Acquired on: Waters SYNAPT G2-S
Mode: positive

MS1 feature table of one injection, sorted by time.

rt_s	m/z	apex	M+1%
819	126.102	2.2e3	-
819	270.278	2.0e3	-
819	942.683	1.5e3	-
819	413.264	1.4e3	-
819	176.093	1.0e3	-
819	787.577	9.4e2	-
819	429.238	9.3e2	-
819	137.107	6.4e2	-
819	181.144	6.2e2	-
819	965.679	5.5e2	-
821	124.087	2.5e3	-
821	937.665	1.6e3	-
821	167.129	1.0e3	-
821	493.385	8.8e2	-
821	959.678	7.9e2	-
821	967.680	7.5e2	-
821	591.494	7.2e2	-
821	895.654	7.2e2	-
821	775.591	6.6e2	-
821	743.532	6.3e2	-
821	717.553	6.2e2	-
821	801.578	5.8e2	-
823	369.350	6.2e3	-
823	533.381	6.8e2	-
823	491.371	6.4e2	-
825	827.562	1.4e3	-
825	775.550	1.2e3	-
825	721.557	1.1e3	-
825	666.635	9.9e2	62
825	705.578	8.6e2	-
825	219.134	7.5e2	-
825	979.667	6.9e2	-
825	696.644	6.8e2	-
825	787.597	6.2e2	-
825	881.679	5.4e2	-
825	814.562	5.2e2	-
827	577.513	6.5e3	-
827	773.581	1.5e3	44
827	967.700	1.1e3	-
827	811.609	9.1e2	-
827	584.469	8.5e2	-
827	719.530	8.4e2	-
827	716.484	8.2e2	-
827	123.091	7.8e2	-
827	900.692	7.2e2	-
827	873.671	6.2e2	-
827	793.604	5.9e2	-
827	674.499	5.7e2	-
827	745.584	5.4e2	-
829	583.467	1.4e3	-
829	263.236	1.3e3	-
829	367.334	1.2e3	-
829	941.706	1.1e3	-
829	945.722	9.9e2	-
829	929.646	8.7e2	-
829	915.647	8.4e2	-
829	385.344	7.7e2	-
829	761.578	7.5e2	-
829	133.064	6.9e2	-
829	193.144	6.4e2	-
829	917.673	5.7e2	-
829	70.065	5.3e2	-
832	138.102	2.4e3	-
832	551.498	1.7e3	-
832	165.113	1.6e3	-
832	733.502	1.0e3	-
832	843.625	7.9e2	-
832	208.155	5.9e2	-
832	963.688	5.5e2	-
832	139.123	5.2e2	-
834	150.102	1.7e3	-
834	204.124	1.0e3	-
834	161.082	1.0e3	-
834	827.591	9.4e2	-
834	790.563	9.1e2	-
834	731.577	8.7e2	-
834	164.118	7.7e2	-
834	857.593	6.6e2	80
834	755.614	5.3e2	-
836	314.276	2.1e3	-
836	752.584	1.4e3	-
836	769.533	1.0e3	-
836	768.629	8.6e2	-
836	537.485	8.2e2	-
836	788.599	8.0e2	-
836	940.691	6.8e2	-
836	902.708	6.8e2	-
836	614.446	6.3e2	-
836	962.703	6.2e2	-
836	573.485	5.9e2	-
836	794.646	5.7e2	-
836	531.402	5.3e2	-
839	719.553	2.9e3	-
839	937.661	2.2e3	-
839	717.531	1.5e3	-
839	722.583	1.1e3	-
839	633.634	1.1e3	-
839	965.696	9.7e2	-
839	928.699	9.1e2	-
839	793.591	7.5e2	-
